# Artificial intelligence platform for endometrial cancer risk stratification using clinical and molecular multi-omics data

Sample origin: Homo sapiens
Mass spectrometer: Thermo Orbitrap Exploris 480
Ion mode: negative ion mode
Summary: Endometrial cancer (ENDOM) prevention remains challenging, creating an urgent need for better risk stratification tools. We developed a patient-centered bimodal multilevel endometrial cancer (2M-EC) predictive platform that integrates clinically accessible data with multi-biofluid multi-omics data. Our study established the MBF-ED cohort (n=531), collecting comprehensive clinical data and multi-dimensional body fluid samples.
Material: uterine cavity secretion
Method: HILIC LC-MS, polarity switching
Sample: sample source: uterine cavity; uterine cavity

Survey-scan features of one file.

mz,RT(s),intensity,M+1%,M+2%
922.975,411,9.5e5,66,-
91.223,411,9.0e5,-,-
88.561,411,8.3e5,-,-
1004.976,411,8.2e5,-,-
113.024,411,7.7e5,-,-
1026.010,411,7.6e5,-,-
642.980,411,7.6e5,-,-
729.976,411,7.5e5,-,-
755.977,411,7.3e5,-,-
407.055,411,7.2e5,-,-
975.955,411,6.6e5,-,-
809.021,411,6.6e5,-,-
882.473,411,6.4e5,-,-
385.073,411,6.1e5,-,-
388.046,411,6.1e5,-,-
192.973,411,5.6e5,-,-
174.088,411,4.7e5,-,-
303.070,411,3.7e6,16,-
844.963,411,3.7e6,-,-
221.067,411,3.4e6,-,-
955.988,411,2.3e6,-,-
792.484,411,1.7e6,-,-
944.006,411,1.4e6,-,-
758.966,411,1.3e6,-,-
1037.990,411,1.3e6,-,-
1049.971,411,1.3e6,-,-
724.983,411,1.2e6,-,-
209.004,411,1.2e6,-,-
799.968,411,1.2e6,-,-
996.989,411,1.2e6,73,-
510.025,411,1.2e6,-,-
787.989,411,9.0e5,-,-
448.113,411,8.8e5,-,-
532.983,411,8.0e5,-,-
560.978,411,6.9e5,-,-
114.056,411,4.5e5,-,-
591.024,412,3.3e6,-,-
273.038,412,1.9e6,-,-
886.466,412,1.2e6,-,-
131.083,412,9.0e5,-,-
1106.946,412,7.6e5,-,-
225.062,412,6.8e5,-,-
1098.958,412,6.0e5,-,-
1032.931,413,1.0e6,-,-
673.028,413,8.5e5,-,-
636.043,413,7.0e5,-,-
884.955,413,6.7e5,-,-
1131.975,413,6.7e5,-,-
946.935,413,6.6e5,-,-
1144.455,413,5.8e5,-,-
966.957,413,5.6e5,-,-
143.035,413,4.9e5,-,-
750.980,413,4.3e6,-,-
697.997,413,2.9e6,-,-
125.024,413,1.4e6,-,-
614.985,413,1.3e6,-,-
710.480,413,1.3e6,-,-
1061.952,413,1.1e6,-,-
856.944,413,1.1e6,-,-
968.470,413,1.1e6,-,-
1114.934,413,1.1e6,-,-
182.043,413,9.6e5,-,-
934.953,413,9.6e5,-,-
117.019,413,9.5e5,-,-
97.029,413,9.4e5,-,-
881.972,413,9.1e5,-,-
1184.957,413,7.5e5,-,-
1196.936,413,6.7e5,-,-
71.014,413,6.4e5,-,-
794.966,413,6.3e5,-,-
159.030,413,5.6e5,-,-
85.029,413,5.4e5,-,-
1074.436,413,3.9e5,-,-
127.997,413,3.7e5,-,-
141.011,414,5.0e6,-,-
141.023,414,4.4e6,-,-
709.978,414,3.3e6,-,-
316.117,414,3.1e6,-,-
87.009,414,3.0e6,-,-
378.055,414,1.1e6,-,-
1073.931,414,8.3e5,-,-
980.450,414,7.3e5,-,-
705.985,414,6.9e5,-,-
586.974,414,6.7e5,-,-
563.011,414,6.4e5,-,-
782.956,414,5.2e5,-,-
177.040,414,5.0e5,-,-
502.990,414,4.1e5,-,-
756.975,414,4.0e5,-,-
778.992,415,3.0e6,-,-
860.994,415,2.2e6,-,-
815.943,415,9.3e5,-,-
1048.962,415,7.6e5,-,-
706.066,415,6.3e5,-,-
264.046,415,4.7e5,-,-
894.453,415,4.0e5,-,-
696.989,415,2.1e6,-,-
411.991,415,1.2e6,33,-
162.049,415,7.6e5,-,-
1155.934,415,6.0e5,-,-
